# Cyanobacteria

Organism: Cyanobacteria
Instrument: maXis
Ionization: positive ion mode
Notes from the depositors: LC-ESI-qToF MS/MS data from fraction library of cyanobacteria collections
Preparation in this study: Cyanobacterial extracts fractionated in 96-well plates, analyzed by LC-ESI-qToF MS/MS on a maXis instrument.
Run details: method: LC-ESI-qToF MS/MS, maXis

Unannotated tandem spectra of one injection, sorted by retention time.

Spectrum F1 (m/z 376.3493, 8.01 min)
No.	Product m/z	INTENSITY
1	97.1063	100
2	137.1296	86
3	174.0770	76
4	313.3217	73
5	339.2416	92
6	371.1391	78
7	374.2984	82

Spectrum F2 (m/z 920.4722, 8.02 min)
No.	Product m/z	INTENSITY
1	303.1389	39
2	377.1684	45
3	453.1403	48
4	476.1997	40
5	553.2363	45
6	657.2920	41
7	707.3246	47
8	738.3604	37
9	794.3313	58
10	820.3857	44
11	821.3765	36
12	822.3625	42
13	876.4043	77
14	880.4645	40
15	894.4082	53
16	898.5011	41
17	903.4240	50
18	908.4369	89
19	916.4422	55
20	917.4426	51
21	918.4876	100
22	920.4632	54

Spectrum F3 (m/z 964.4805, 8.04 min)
No.	Product m/z	INTENSITY
1	164.0195	78
2	178.9891	71
3	192.1054	78
4	203.1450	73
5	226.9477	87
6	241.2347	79
7	297.1101	73
8	312.2416	86
9	376.3169	79
10	439.1789	83
11	575.2780	73
12	763.2986	98
13	850.7349	81
14	864.3181	98
15	867.3441	75
16	902.4111	100
17	945.5099	75
18	946.3815	89
19	950.4917	70
20	960.4725	83
21	962.3841	70
22	962.4608	91

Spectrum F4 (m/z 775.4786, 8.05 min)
No.	Product m/z	INTENSITY
1	170.1199	12
2	208.1342	20
3	210.1498	11
4	226.9503	9
5	244.1347	9
6	264.1591	10
7	267.0969	11
8	352.1520	11
9	399.1569	11
10	523.2679	10
11	598.2680	10
12	662.3282	19
13	666.3594	9
14	682.3455	10
15	722.3665	11
16	753.3932	20
17	754.3826	100
18	755.3863	36
19	756.3976	18
20	757.3929	9
21	772.4022	24
22	773.4140	15

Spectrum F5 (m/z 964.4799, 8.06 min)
No.	Product m/z	INTENSITY
1	142.0454	46
2	157.1224	48
3	190.1361	44
4	205.1239	44
5	226.9524	80
6	245.1323	49
7	255.1234	53
8	344.1600	57
9	382.1880	74
10	458.1658	47
11	510.6735	54
12	653.2418	57
13	670.2816	47
14	847.6745	45
15	884.3932	60
16	904.3947	48
17	912.5378	54
18	920.3666	53
19	946.3734	49
20	947.3994	100
21	948.4380	45
22	962.5021	66

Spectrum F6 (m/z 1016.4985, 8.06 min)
No.	Product m/z	INTENSITY
1	200.9505	5
2	256.1701	6
3	268.1249	5
4	272.1901	6
5	415.7893	6
6	416.2025	8
7	567.3221	5
8	573.1998	5
9	611.2000	6
10	663.7858	5
11	772.1153	6
12	926.3801	11
13	932.4874	6
14	948.4274	100
15	949.4277	53
16	950.4297	33
17	951.4406	9
18	952.4335	8
19	954.0534	6
20	994.4647	5
21	1014.4969	5
22	1014.6011	5

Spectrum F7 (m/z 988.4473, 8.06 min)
No.	Product m/z	INTENSITY
1	116.0715	49
2	190.1278	42
3	713.2296	70
4	770.2575	71
5	771.2456	50
6	787.2839	42
7	818.2031	49
8	820.1999	40
9	840.2753	54
10	887.3302	100
11	927.3713	57
12	955.3383	46
13	959.3647	47
14	966.4751	44
15	969.3626	54
16	970.3466	50
17	971.3616	74
18	972.3586	82
19	974.3815	43
20	985.4600	46
21	985.5064	54
22	986.5099	49

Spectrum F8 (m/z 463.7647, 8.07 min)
No.	Product m/z	INTENSITY
1	120.0637	26
2	121.1021	19
3	154.1227	18
4	163.1473	34
5	172.0246	22
6	202.1080	22
7	220.1172	100
8	261.0851	14
9	301.1369	15
10	317.1590	16
11	320.1470	47
12	329.1475	35
13	329.6534	27
14	337.1507	15
15	338.1567	22
16	370.1425	14
17	429.7014	37
18	430.2010	23
19	438.7046	17
20	446.2126	14
21	454.7220	33
22	455.2154	17

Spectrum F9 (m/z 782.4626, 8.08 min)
No.	Product m/z	INTENSITY
1	116.0678	23
2	222.1546	15
3	244.1332	19
4	276.1596	18
5	280.1689	12
6	281.1489	16
7	336.2289	12
8	354.2400	12
9	398.2322	23
10	416.2017	16
11	434.2072	15
12	469.2952	17
13	470.3044	12
14	549.2768	19
15	628.2921	16
16	764.3873	100
17	765.3897	44
18	766.3896	32
19	767.3831	15
20	768.3860	20
21	769.3915	14
22	779.5224	12

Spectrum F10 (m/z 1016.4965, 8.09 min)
No.	Product m/z	INTENSITY
1	152.0770	9
2	179.1436	10
3	193.0996	15
4	201.0660	10
5	219.1782	10
6	220.1366	11
7	268.0953	11
8	396.3356	11
9	479.7912	9
10	490.2249	9
11	523.1134	13
12	577.3419	12
13	910.4044	11
14	928.3603	13
15	930.4596	12
16	936.4481	12
17	948.4224	100
18	949.4299	62
19	950.4273	33
20	951.4194	19
21	1000.4949	10
22	1002.5370	12

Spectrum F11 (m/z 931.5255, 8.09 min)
No.	Product m/z	INTENSITY
1	410.2046	2
2	709.3310	4
3	757.2727	4
4	795.3340	4
5	796.3272	3
6	828.3438	3
7	877.4159	10
8	878.3961	4
9	879.4088	3
10	881.4588	3
11	891.4182	4
12	892.4318	4
13	894.3887	3
14	896.4047	3
15	909.4320	5
16	910.4302	10
17	926.4429	6
18	926.9651	3
19	927.4440	96
20	927.5586	3
21	928.4427	100
22	929.4459	42

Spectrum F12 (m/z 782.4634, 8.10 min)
No.	Product m/z	INTENSITY
1	227.1140	8
2	245.1320	10
3	311.9323	11
4	352.2314	12
5	360.1641	9
6	416.1993	10
7	549.2679	12
8	597.2903	10
9	628.3009	58
10	629.2958	21
11	642.1107	8
12	646.3046	11
13	647.3077	10
14	652.3944	9
15	764.3853	100
16	765.3876	41
17	766.3873	51
18	767.3833	17
19	768.3821	25
20	773.3312	8
21	779.5107	9
22	780.3737	9

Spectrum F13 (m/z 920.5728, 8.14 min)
No.	Product m/z	INTENSITY
1	178.0806	30
2	226.9493	33
3	277.0833	23
4	281.1356	27
5	375.1561	28
6	377.1716	24
7	535.2180	22
8	553.2255	35
9	575.2209	28
10	613.3166	23
11	707.3464	30
12	722.2994	26
13	724.2881	25
14	736.3060	24
15	780.3668	24
16	794.3393	35
17	876.4055	34
18	880.4472	29
19	906.4133	100
20	907.4334	26
21	908.4293	56
22	918.4093	24

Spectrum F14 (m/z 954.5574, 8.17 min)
No.	Product m/z	INTENSITY
1	193.1248	6
2	285.1438	6
3	329.1090	6
4	629.2992	7
5	646.3113	10
6	675.2833	7
7	731.3180	6
8	749.3184	7
9	831.3940	11
10	888.4232	6
11	918.4161	7
12	932.4124	14
13	933.4266	8
14	936.4136	10
15	938.5154	7
16	940.4789	7
17	942.4736	9
18	949.4207	10
19	950.4261	100
20	951.4254	70
21	952.4208	24
22	952.4748	12

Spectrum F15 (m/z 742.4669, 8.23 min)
No.	Product m/z	INTENSITY
1	137.1163	10
2	254.1399	10
3	255.1734	12
4	282.1486	12
5	287.1607	13
6	326.2538	17
7	332.1359	15
8	352.2275	12
9	362.2206	18
10	388.2050	16
11	391.2200	10
12	612.4109	12
13	618.2828	14
14	692.3678	13
15	722.3798	19
16	723.3835	11
17	724.3939	100
18	725.3937	40
19	726.3926	64
20	727.3848	20
21	728.3915	16
22	737.2778	10

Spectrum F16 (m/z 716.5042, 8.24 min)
No.	Product m/z	INTENSITY
1	121.0986	9
2	191.0707	11
3	192.1391	22
4	195.0991	9
5	220.1257	8
6	238.1706	9
7	245.2079	10
8	263.1542	9
9	270.1836	9
10	273.1504	9
11	346.2832	9
12	362.1895	11
13	372.2473	11
14	374.2640	14
15	451.2935	9
16	487.3167	10
17	650.8457	8
18	670.4039	14
19	679.4226	9
20	702.4325	100
21	702.5405	9
22	703.4330	24

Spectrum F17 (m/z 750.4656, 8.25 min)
No.	Product m/z	INTENSITY
1	160.1117	8
2	195.1352	7
3	196.1315	7
4	198.1123	7
5	310.2019	7
6	324.1972	7
7	329.2252	9
8	404.2153	9
9	410.2222	8
10	472.3863	7
11	507.2498	7
12	565.2308	8
13	693.3408	8
14	695.3447	10
15	709.3781	100
16	710.3820	36
17	711.3782	42
18	712.3798	23
19	728.4064	16
20	730.4211	8
21	737.4147	7
22	746.4061	15

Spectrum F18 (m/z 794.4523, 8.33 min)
No.	Product m/z	INTENSITY
1	226.9466	7
2	249.0872	9
3	299.1028	7
4	339.1540	10
5	502.2574	12
6	546.2779	15
7	585.2563	12
8	588.2558	8
9	615.3018	7
10	651.2645	13
11	652.2628	11
12	653.2693	11
13	655.2675	7
14	684.2850	7
15	696.3785	6
16	712.3797	7
17	736.3238	12
18	750.3703	7
19	754.3398	12
20	756.3928	8
21	780.4252	9
22	792.3793	100

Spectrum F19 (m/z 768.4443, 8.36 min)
No.	Product m/z	INTENSITY
1	116.0688	10
2	125.0957	8
3	174.1104	6
4	184.0969	13
5	224.0461	26
6	244.1320	22
7	276.1578	15
8	280.1082	49
9	282.1057	6
10	299.1562	6
11	312.1331	8
12	596.2670	14
13	628.2982	100
14	629.2990	42
15	630.2992	28
16	631.2953	12
17	646.3078	44
18	647.3132	14
19	648.3086	10
20	752.3807	8
21	754.3967	26
22	755.4087	10

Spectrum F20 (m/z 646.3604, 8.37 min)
No.	Product m/z	INTENSITY
1	184.0992	9
2	206.0866	7
3	210.0532	6
4	211.0869	6
5	213.0979	6
6	224.0468	8
7	244.1334	6
8	245.1350	10
9	248.9209	6
10	256.1205	6
11	262.1410	6
12	276.1546	21
13	347.1693	6
14	424.9052	6
15	544.2980	6
16	561.3740	6
17	628.2982	100
18	629.3058	31
19	630.2982	37
20	630.4105	6
21	631.2996	10
22	631.4851	7

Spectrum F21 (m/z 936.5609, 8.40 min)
No.	Product m/z	INTENSITY
1	178.0784	41
2	253.1328	35
3	291.1539	37
4	321.1299	35
5	439.2256	53
6	559.2718	37
7	594.2313	61
8	595.2288	52
9	674.3127	71
10	692.2914	42
11	694.2644	89
12	722.2919	45
13	726.3685	36
14	736.3154	98
15	738.3049	52
16	752.3398	48
17	814.3713	37
18	880.8334	37
19	918.5194	51
20	932.4664	53
21	934.3951	100
22	934.4848	42

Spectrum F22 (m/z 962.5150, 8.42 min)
No.	Product m/z	INTENSITY
1	165.1234	40
2	450.6523	40
3	675.2891	41
4	747.3220	100
5	748.3289	44
6	761.2891	41
7	792.2963	43
8	794.2814	44
9	800.3501	38
10	830.3124	57
11	861.3914	44
12	862.3445	78
13	864.3557	75
14	900.4373	56
15	912.3845	51
16	931.4127	44
17	932.4314	40
18	944.4077	94
19	945.4354	90
20	946.4378	58
21	948.4790	40
22	960.5538	58

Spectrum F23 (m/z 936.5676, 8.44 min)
No.	Product m/z	INTENSITY
1	172.0247	34
2	359.1600	42
3	377.1693	39
4	476.1912	32
5	594.2356	33
6	651.2941	35
7	657.2932	49
8	658.2991	34
9	663.3389	33
10	674.3224	39
11	689.3170	39
12	694.2697	37
13	707.3337	41
14	708.3335	40
15	722.3027	43
16	770.2897	56
17	808.3383	70
18	809.3624	36
19	862.4238	33
20	890.4144	100
21	891.4213	51
22	922.4443	76

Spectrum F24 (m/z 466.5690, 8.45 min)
No.	Product m/z	INTENSITY
1	163.1481	67
2	164.1484	61
3	188.1289	63
4	193.1233	100
5	194.9999	59
6	214.2443	59
7	215.2649	86
8	237.1194	59
9	242.2794	90
10	262.9197	59
11	288.9202	60
12	309.1928	63
13	311.1026	73
14	313.1310	69
15	330.6507	60
16	339.1458	70
17	383.0548	71
18	402.6504	93
19	430.1970	71
20	450.7307	90
21	460.7240	69
22	464.4815	60

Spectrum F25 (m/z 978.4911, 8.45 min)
No.	Product m/z	INTENSITY
1	158.9701	62
2	226.9630	58
3	228.1416	66
4	282.1798	57
5	378.1868	63
6	378.9108	65
7	404.0171	61
8	416.2306	56
9	481.2302	56
10	495.6982	58
11	500.3340	56
12	523.3907	57
13	572.2850	54
14	642.9382	54
15	808.2291	66
16	811.3264	66
17	820.3673	54
18	877.4014	60
19	878.3259	100
20	958.5522	54
21	961.3980	65
22	976.5457	71

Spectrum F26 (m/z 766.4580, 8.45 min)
No.	Product m/z	INTENSITY
1	107.0887	9
2	116.0698	10
3	184.0940	12
4	202.0988	11
5	224.0478	26
6	226.9518	11
7	244.1316	24
8	276.1554	20
9	280.1088	23
10	299.1570	10
11	477.2552	16
12	552.1445	8
13	560.2979	11
14	596.2875	8
15	628.2972	100
16	629.3082	22
17	630.3024	9
18	646.3102	58
19	647.3129	18
20	748.3856	7
21	750.4002	11
22	752.3977	7

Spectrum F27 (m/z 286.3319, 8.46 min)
No.	Product m/z	INTENSITY
1	90.9739	100
2	98.0942	63
3	116.1433	60
4	156.8912	87
5	192.9992	98
6	200.8226	63
7	207.1170	72
8	220.9366	75
9	239.8639	82
10	240.1568	97
11	268.2978	75
12	284.2953	55
13	284.3235	62

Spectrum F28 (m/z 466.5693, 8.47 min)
No.	Product m/z	INTENSITY
1	124.1156	75
2	128.9523	70
3	172.0293	74
4	172.1259	84
5	214.2505	80
6	225.0788	74
7	234.1327	77
8	242.2861	74
9	246.1200	84
10	253.1115	72
11	264.0959	70
12	282.0998	93
13	335.1604	93
14	341.1943	62
15	374.1508	64
16	374.2123	74
17	399.2171	75
18	408.2765	77
19	421.3411	66
20	439.7382	97
21	449.2653	100
22	461.2759	62

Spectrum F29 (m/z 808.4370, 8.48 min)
No.	Product m/z	INTENSITY
1	249.0811	7
2	321.1469	7
3	339.1476	9
4	540.2256	8
5	580.2455	8
6	651.2630	13
7	652.2639	8
8	653.2645	7
9	665.2766	8
10	678.2729	16
11	679.2801	7
12	696.2859	97
13	697.2879	42
14	698.2789	33
15	704.2917	7
16	736.3157	7
17	737.3219	10
18	748.3160	53
19	749.3180	36
20	750.3185	19
21	751.3167	9
22	806.3939	100

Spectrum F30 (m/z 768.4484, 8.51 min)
No.	Product m/z	INTENSITY
1	187.0771	11
2	202.1075	11
3	218.1622	11
4	224.0481	13
5	226.0410	11
6	226.9537	13
7	244.1315	32
8	277.1621	14
9	280.1114	16
10	298.1203	13
11	348.2429	12
12	513.2261	12
13	590.3381	11
14	628.3002	100
15	629.3033	40
16	630.2977	22
17	646.3088	27
18	648.3019	12
19	752.4235	11
20	760.2692	11
21	764.3731	12
22	766.3796	20

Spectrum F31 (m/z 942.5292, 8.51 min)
No.	Product m/z	INTENSITY
1	143.0705	9
2	221.1525	10
3	311.1030	10
4	313.1842	10
5	472.2160	12
6	487.2382	9
7	524.2066	11
8	567.7346	10
9	707.3314	10
10	739.3309	13
11	767.4514	14
12	835.3871	13
13	836.3856	56
14	837.3899	28
15	838.4115	14
16	839.3794	10
17	891.4396	11
18	902.4122	14
19	922.4520	19
20	938.4983	20
21	939.4950	28
22	940.4576	100

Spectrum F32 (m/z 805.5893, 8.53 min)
No.	Product m/z	INTENSITY
1	321.1465	7
2	339.1500	7
3	540.2146	7
4	581.2209	5
5	650.2866	5
6	651.2658	7
7	652.2664	8
8	665.2808	6
9	678.2755	5
10	680.2596	5
11	696.2871	100
12	697.2872	35
13	698.2832	30
14	699.2922	5
15	712.3415	10
16	736.3135	7
17	748.3188	79
18	749.3201	26
19	750.3162	27
20	751.3218	6
21	770.4261	6
22	791.3889	5

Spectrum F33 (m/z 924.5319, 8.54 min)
No.	Product m/z	INTENSITY
1	174.1155	8
2	176.9203	9
3	184.0899	9
4	300.1320	8
5	491.2122	9
6	565.9423	10
7	613.3086	12
8	654.2697	10
9	688.3291	9
10	756.3948	11
11	789.9992	11
12	823.3841	11
13	828.3792	9
14	866.9832	9
15	906.4565	17
16	907.4572	10
17	920.4954	21
18	921.5037	19
19	922.0107	100
20	922.1517	14
21	922.4854	14
22	923.0065	22

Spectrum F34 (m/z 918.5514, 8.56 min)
No.	Product m/z	INTENSITY
1	116.0682	63
2	174.1103	94
3	208.1950	64
4	227.0712	57
5	260.1655	62
6	288.9170	69
7	608.2661	60
8	641.3407	60
9	651.2674	78
10	652.2743	64
11	676.3644	62
12	677.9904	63
13	738.5358	62
14	818.3763	57
15	865.4870	57
16	899.4926	69
17	902.4860	100
18	905.4966	60
19	914.4974	90
20	915.4407	90
21	916.4467	99
22	916.5298	58

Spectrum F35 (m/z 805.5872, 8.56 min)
No.	Product m/z	INTENSITY
1	226.9513	6
2	282.0976	5
3	321.1393	11
4	335.1577	5
5	426.1724	6
6	540.2050	7
7	559.2399	5
8	599.2390	9
9	642.2945	6
10	652.2651	7
11	678.2732	7
12	696.2886	100
13	697.2897	27
14	698.2863	29
15	699.2902	15
16	712.3272	5
17	730.3016	5
18	736.3232	8
19	737.3170	7
20	748.3193	60
21	749.3217	16
22	750.3176	17

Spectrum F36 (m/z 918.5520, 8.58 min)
No.	Product m/z	INTENSITY
1	142.0489	65
2	226.9506	59
3	228.1217	59
4	245.1374	59
5	285.1357	68
6	299.1916	59
7	318.2078	65
8	352.2159	60
9	371.1581	60
10	371.2079	67
11	378.1754	60
12	409.2254	73
13	506.3207	67
14	651.2679	61
15	762.3879	97
16	814.4391	64
17	875.4605	73
18	884.3232	80
19	898.4659	95
20	900.4911	100
21	914.4528	71
22	916.5673	81

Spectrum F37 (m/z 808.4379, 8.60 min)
No.	Product m/z	INTENSITY
1	242.0992	17
2	249.0825	11
3	321.1408	14
4	339.1516	25
5	540.2143	14
6	544.2535	11
7	621.2472	16
8	623.2586	11
9	651.2645	17
10	652.2697	14
11	696.2859	100
12	697.2886	39
13	698.2884	38
14	699.2920	18
15	748.3207	35
16	749.3229	13
17	750.3206	26
18	762.3317	66
19	763.3336	16
20	764.3313	23
21	790.3674	19
22	806.3940	26

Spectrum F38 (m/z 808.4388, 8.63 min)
No.	Product m/z	INTENSITY
1	242.0973	10
2	249.0834	9
3	321.1437	9
4	339.1522	29
5	621.2526	14
6	651.2622	34
7	652.2639	14
8	653.2587	10
9	678.2695	16
10	696.2848	100
11	697.2877	45
12	698.2837	29
13	699.2903	15
14	748.3148	23
15	749.3282	12
16	750.3288	11
17	762.3342	36
18	763.3401	20
19	764.3325	23
20	790.3647	13
21	792.3612	11
22	806.3904	15

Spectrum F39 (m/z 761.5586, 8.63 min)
No.	Product m/z	INTENSITY
1	116.0667	7
2	193.1396	9
3	230.1273	10
4	335.1367	9
5	353.2296	16
6	390.1989	9
7	403.6804	7
8	408.2072	14
9	409.2094	11
10	506.2660	9
11	523.2742	16
12	525.2921	9
13	663.3549	7
14	707.3846	16
15	738.3880	7
16	739.3938	100
17	740.3949	89
18	741.3969	11
19	743.3948	8
20	757.4033	40
21	758.4083	29
22	759.4100	13

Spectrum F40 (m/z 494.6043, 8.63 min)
No.	Product m/z	INTENSITY
1	138.1040	71
2	159.0816	81
3	174.1046	69
4	181.1934	60
5	206.0810	66
6	243.9359	76
7	248.1650	71
8	319.2054	76
9	345.9436	63
10	352.3310	61
11	354.1111	90
12	361.7719	63
13	379.6931	65
14	390.9810	68
15	399.2354	73
16	424.9177	73
17	442.7337	76
18	446.2156	61
19	455.7144	68
20	462.1981	61
21	470.9574	77
22	476.7311	100

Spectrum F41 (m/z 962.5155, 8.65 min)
No.	Product m/z	INTENSITY
1	143.1439	29
2	187.1474	29
3	193.0954	28
4	203.1096	26
5	226.9500	73
6	282.7914	26
7	317.1714	41
8	362.7716	31
9	486.8807	27
10	499.8260	29
11	525.3538	28
12	628.2987	37
13	646.3065	69
14	673.2832	30
15	862.3491	61
16	898.9793	27
17	916.4293	100
18	917.4370	54
19	918.4327	46
20	946.4330	29
21	958.5158	40
22	960.4254	77

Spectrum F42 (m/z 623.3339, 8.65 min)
No.	Product m/z	INTENSITY
1	135.0809	40
2	225.0184	42
3	251.1549	46
4	267.1108	41
5	420.2301	39
6	469.3092	44
7	476.2197	48
8	485.2310	78
9	486.2272	82
10	499.1990	44
11	500.2131	45
12	513.2194	41
13	515.2299	58
14	531.2294	81
15	550.2537	60
16	551.2568	56
17	552.2722	78
18	555.2433	40
19	558.0178	42
20	559.2324	100
21	591.8458	48
22	605.2821	67

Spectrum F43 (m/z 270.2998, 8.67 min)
No.	Product m/z	INTENSITY
1	80.8812	58
2	100.9562	62
3	196.1961	72
4	199.0261	65
5	205.1991	78
6	216.1792	55
7	219.8842	54
8	223.2035	100
9	248.1673	72
10	257.1533	71
11	259.1877	62
12	266.1360	68

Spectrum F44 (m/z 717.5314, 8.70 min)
No.	Product m/z	INTENSITY
1	189.1643	79
2	192.1425	68
3	230.0456	93
4	242.9267	68
5	271.1552	77
6	275.1310	66
7	285.0610	70
8	301.2147	95
9	361.2570	75
10	424.1507	77
11	438.1982	100
12	448.7449	71
13	471.2290	73
14	479.7898	71
15	494.5681	80
16	516.8776	82
17	559.3397	66
18	583.3035	87
19	613.2723	66
20	702.4522	91
21	710.8200	77
22	715.2886	89

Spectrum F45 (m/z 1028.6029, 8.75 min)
No.	Product m/z	INTENSITY
1	155.0649	13
2	158.9664	16
3	212.1003	12
4	226.9510	21
5	259.1166	14
6	278.0867	17
7	517.2452	12
8	582.3103	13
9	590.2744	14
10	619.2455	15
11	651.2610	18
12	818.4662	15
13	965.2356	15
14	968.5014	100
15	969.5081	63
16	970.5000	45
17	971.5018	33
18	972.5089	16
19	986.4374	12
20	1008.9185	13
21	1026.4152	14
22	1026.5312	21

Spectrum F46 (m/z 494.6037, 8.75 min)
No.	Product m/z	INTENSITY
1	158.9613	39
2	226.9539	62
3	236.2103	38
4	237.0183	42
5	242.8434	29
6	264.9627	42
7	270.1147	35
8	280.1312	32
9	288.9231	100
10	290.9168	36
11	332.6691	39
12	367.8760	35
13	396.9134	38
14	405.1737	38
15	410.9094	40
16	425.3243	36
17	451.2699	41
18	453.3223	33

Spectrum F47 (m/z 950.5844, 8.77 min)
No.	Product m/z	INTENSITY
1	140.0614	68
2	226.9490	100
3	285.0920	65
4	346.9145	60
5	415.1557	65
6	467.2303	62
7	630.1222	69
8	699.4163	58
9	708.2864	77
10	710.3032	65
11	724.3080	89
12	750.3674	64
13	764.3396	65
14	832.7657	62
15	896.4532	83
16	900.5150	58
17	914.4829	58
18	914.5253	78
19	932.5035	78
20	933.5009	61
21	946.5283	72
22	948.4254	92

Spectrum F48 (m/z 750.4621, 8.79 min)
No.	Product m/z	INTENSITY
1	116.0698	10
2	136.1123	6
3	192.1369	6
4	296.1636	6
5	296.1998	6
6	310.1224	6
7	332.1389	8
8	345.2142	6
9	352.2289	6
10	388.2040	18
11	406.2150	10
12	521.2742	11
13	668.3956	6
14	704.3661	14
15	705.3580	6
16	709.3799	100
17	710.3825	47
18	711.3791	49
19	712.3833	34
20	713.3915	7
21	736.3926	87
22	737.3964	30

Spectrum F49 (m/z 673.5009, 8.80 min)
No.	Product m/z	INTENSITY
1	186.1637	78
2	203.1554	100
3	226.9512	91
4	282.9125	81
5	288.9215	81
6	301.2257	67
7	340.1509	64
8	402.8384	78
9	406.1400	64
10	435.2097	83
11	446.9818	71
12	501.2740	81
13	531.1906	76
14	547.7540	76
15	605.4397	74
16	639.3112	67
17	642.2830	66
18	655.2932	90
19	659.8036	69
20	663.5708	62
21	670.4467	86
22	671.3434	62

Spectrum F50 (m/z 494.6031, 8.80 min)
No.	Product m/z	INTENSITY
1	135.0719	77
2	158.9615	87
3	170.1163	80
4	226.9497	98
5	236.8745	62
6	242.2518	64
7	242.2903	75
8	288.9168	75
9	289.0872	79
10	289.2395	73
11	356.9031	62
12	357.1475	70
13	362.9241	62
14	422.7352	95
15	424.9103	100
16	426.7129	73
17	433.2609	79
18	459.2950	73
19	474.3802	73
20	477.2666	77
21	489.8064	87
22	492.5466	84

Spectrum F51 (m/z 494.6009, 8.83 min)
No.	Product m/z	INTENSITY
1	161.0985	47
2	210.1229	61
3	226.9548	57
4	242.2858	48
5	243.0948	54
6	253.1080	48
7	276.1492	51
8	288.9200	100
9	290.9136	42
10	326.3376	43
11	347.1221	53
12	350.1873	57
13	358.6569	58
14	432.6770	67
15	456.1868	48
16	480.3578	43
17	489.4584	55
18	492.5399	82

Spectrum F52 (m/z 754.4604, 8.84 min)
No.	Product m/z	INTENSITY
1	116.0702	10
2	156.1016	7
3	174.1158	8
4	192.1372	9
5	232.1335	8
6	324.2315	8
7	326.2400	8
8	352.2300	8
9	388.2059	10
10	408.2026	8
11	521.2829	11
12	668.3894	8
13	704.3721	6
14	709.3823	16
15	710.3856	28
16	711.3796	42
17	712.3802	25
18	713.3788	8
19	736.3936	100
20	737.3964	38
21	738.3922	40
22	739.3942	13

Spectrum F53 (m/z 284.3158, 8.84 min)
No.	Product m/z	INTENSITY
1	90.9740	100
2	110.1101	77
3	117.0071	96
4	163.9119	87
5	192.9386	83
6	207.1401	79
7	251.1970	85
8	252.1598	96

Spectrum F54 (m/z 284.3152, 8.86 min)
No.	Product m/z	INTENSITY
1	70.8856	97
2	97.0644	88
3	112.0817	67
4	122.0583	66
5	123.1225	88
6	225.1300	100
7	225.9847	98
8	242.1596	73
9	253.7170	70
10	265.2488	78
11	268.1702	69
12	280.2322	66

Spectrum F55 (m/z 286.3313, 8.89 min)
No.	Product m/z	INTENSITY
1	102.0935	11
2	107.9721	11
3	141.0525	8
4	220.9308	6
5	221.1588	8
6	228.2365	10
7	243.8779	7
8	244.2633	7
9	249.1828	10
10	264.8988	9
11	268.1685	11
12	268.2743	7
13	268.2971	8
14	284.2950	100

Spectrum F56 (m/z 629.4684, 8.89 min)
No.	Product m/z	INTENSITY
1	158.9617	71
2	185.8900	53
3	215.1342	57
4	220.9517	100
5	226.9517	54
6	288.9199	62
7	293.1245	53
8	312.1362	54
9	344.1709	56
10	363.9149	72
11	421.9633	57
12	424.9037	62
13	490.5123	51
14	493.1335	54
15	500.0864	50
16	540.2323	56
17	601.1841	50
18	611.3896	54
19	612.2608	50
20	619.8021	65
21	622.9518	62
22	623.8361	57

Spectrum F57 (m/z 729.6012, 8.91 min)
No.	Product m/z	INTENSITY
1	135.0074	68
2	158.9632	50
3	226.9491	100
4	276.1166	42
5	324.0454	51
6	357.2496	41
7	359.8003	42
8	390.8644	47
9	418.8826	43
10	431.1188	42
11	524.9454	47
12	531.2511	45
13	542.3800	41
14	650.5048	45
15	682.3138	56
16	706.9981	45
17	708.3426	55
18	720.3670	57
19	727.4637	42
20	727.6046	46
21	728.0189	50
22	728.0565	45

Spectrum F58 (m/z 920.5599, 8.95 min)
No.	Product m/z	INTENSITY
1	148.0736	35
2	158.9610	90
3	166.0816	35
4	226.9504	63
5	288.9250	32
6	319.2595	32
7	319.9425	34
8	332.9055	37
9	351.1527	38
10	545.9489	31
11	568.3227	34
12	577.3330	50
13	592.3026	40
14	609.2257	34
15	643.2620	34
16	677.9724	35
17	816.9255	38
18	818.3573	50
19	887.4924	38
20	904.4969	42
21	916.4701	37
22	918.4678	100

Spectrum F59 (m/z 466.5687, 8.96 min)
No.	Product m/z	INTENSITY
1	152.0738	74
2	187.0475	87
3	198.8987	80
4	246.8638	72
5	265.2162	69
6	289.1149	85
7	295.1276	69
8	299.8465	78
9	330.1344	72
10	334.0469	70
11	338.1984	72
12	346.2115	74
13	349.8731	74
14	392.8104	76
15	401.8255	74
16	431.7018	80
17	444.6761	100
18	448.4226	72
19	463.3020	94
20	463.3428	78
21	464.3542	70
22	464.7917	76

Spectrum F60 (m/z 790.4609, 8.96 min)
No.	Product m/z	INTENSITY
1	226.0473	46
2	226.9506	55
3	244.1348	58
4	293.0836	44
5	294.9362	48
6	334.1342	51
7	363.2130	49
8	391.2266	43
9	455.3128	43
10	583.9058	45
11	629.2974	53
12	630.3070	43
13	651.2513	50
14	665.2810	100
15	667.2948	87
16	705.3116	45
17	709.3881	48
18	709.4554	46
19	710.3729	51
20	748.3732	62
21	754.4250	52
22	772.4037	91

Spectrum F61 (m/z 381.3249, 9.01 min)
No.	Product m/z	INTENSITY
1	107.0829	35
2	109.0996	100
3	131.0238	48
4	226.9489	40
5	253.8692	37
6	300.8779	36
7	303.8431	36
8	321.0690	42
9	333.3385	45
10	339.0885	36
11	349.2062	35
12	362.3228	35
13	366.3410	34
14	378.2463	40

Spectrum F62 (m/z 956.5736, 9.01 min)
No.	Product m/z	INTENSITY
1	184.8905	45
2	203.0653	43
3	226.9487	43
4	249.0793	52
5	300.1639	49
6	339.3341	76
7	355.1734	48
8	414.8694	44
9	498.9172	51
10	554.1824	43
11	596.2817	49
12	611.2721	48
13	651.2720	100
14	652.2717	74
15	653.2558	80
16	655.3036	52
17	669.3621	46
18	696.2839	76
19	710.3257	64
20	738.8135	44
21	741.0814	50
22	822.3508	50

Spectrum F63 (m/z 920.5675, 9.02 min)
No.	Product m/z	INTENSITY
1	213.1456	40
2	224.0446	50
3	226.9512	100
4	242.9257	45
5	263.0369	41
6	270.9832	42
7	301.1438	46
8	340.2327	55
9	424.9076	43
10	444.2697	42
11	467.2191	44
12	493.2179	43
13	506.4925	48
14	644.3138	42
15	651.2490	46
16	654.2921	47
17	778.6565	44
18	806.4683	43
19	829.0462	42
20	840.2559	43
21	917.4630	67
22	918.4301	62
